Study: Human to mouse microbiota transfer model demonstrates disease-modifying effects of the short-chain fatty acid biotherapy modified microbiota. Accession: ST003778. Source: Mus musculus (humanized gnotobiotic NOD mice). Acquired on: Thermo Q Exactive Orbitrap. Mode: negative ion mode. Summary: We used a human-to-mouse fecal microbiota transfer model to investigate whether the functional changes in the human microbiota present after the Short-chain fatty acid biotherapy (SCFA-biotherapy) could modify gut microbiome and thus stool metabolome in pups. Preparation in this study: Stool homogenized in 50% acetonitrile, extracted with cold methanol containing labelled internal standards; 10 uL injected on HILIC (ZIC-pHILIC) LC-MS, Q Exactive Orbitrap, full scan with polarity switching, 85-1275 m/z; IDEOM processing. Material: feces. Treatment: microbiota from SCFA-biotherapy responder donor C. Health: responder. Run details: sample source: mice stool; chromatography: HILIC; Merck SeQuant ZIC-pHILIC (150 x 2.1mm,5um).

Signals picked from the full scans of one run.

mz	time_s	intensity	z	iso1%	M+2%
168.030	985	4.3e5	-	-	-
381.214	986	8.4e5	-	-	-
437.141	986	2.4e5	-	-	-
352.088	986	2.4e5	-	-	-
260.125	988	7.2e5	1	11	-
315.131	988	3.1e5	-	-	-
178.072	990	1.1e6	1	8	8
276.072	990	1.1e6	1	15	-
260.034	990	8.6e5	-	-	-
117.963	990	3.3e5	-	-	-
327.083	991	1.2e6	1	17	-
360.862	992	2.5e5	-	-	-
175.025	993	2.1e6	-	-	-
187.025	993	3.7e5	-	-	-
140.979	993	3.0e5	-	-	-
489.231	993	2.9e5	-	-	-
367.198	994	9.6e5	-	-	-
274.105	994	4.0e5	-	-	-
295.130	994	3.9e5	1	17	-
270.073	994	3.3e5	-	-	-
282.888	994	3.2e5	-	-	-
405.154	994	2.4e5	-	-	-
261.145	995	8.2e5	1	15	-
118.958	996	2.0e6	-	-	-
90.971	996	1.3e6	-	-	-
200.942	996	8.4e5	-	-	-
290.088	996	7.6e5	1	16	-
156.952	996	3.2e5	-	-	-
218.914	996	2.8e5	-	-	-
133.025	997	3.9e5	-	-	-
274.141	997	3.6e5	-	-	-
172.926	997	3.1e5	-	-	-
420.799	997	3.0e5	-	-	-
243.051	997	2.3e5	-	-	-
182.931	998	1.5e6	-	-	-
298.861	998	1.4e6	-	-	-
436.773	998	5.8e5	-	-	-
177.931	998	4.8e5	-	-	-
156.913	998	4.0e5	-	-	-
119.002	998	3.3e5	-	-	-
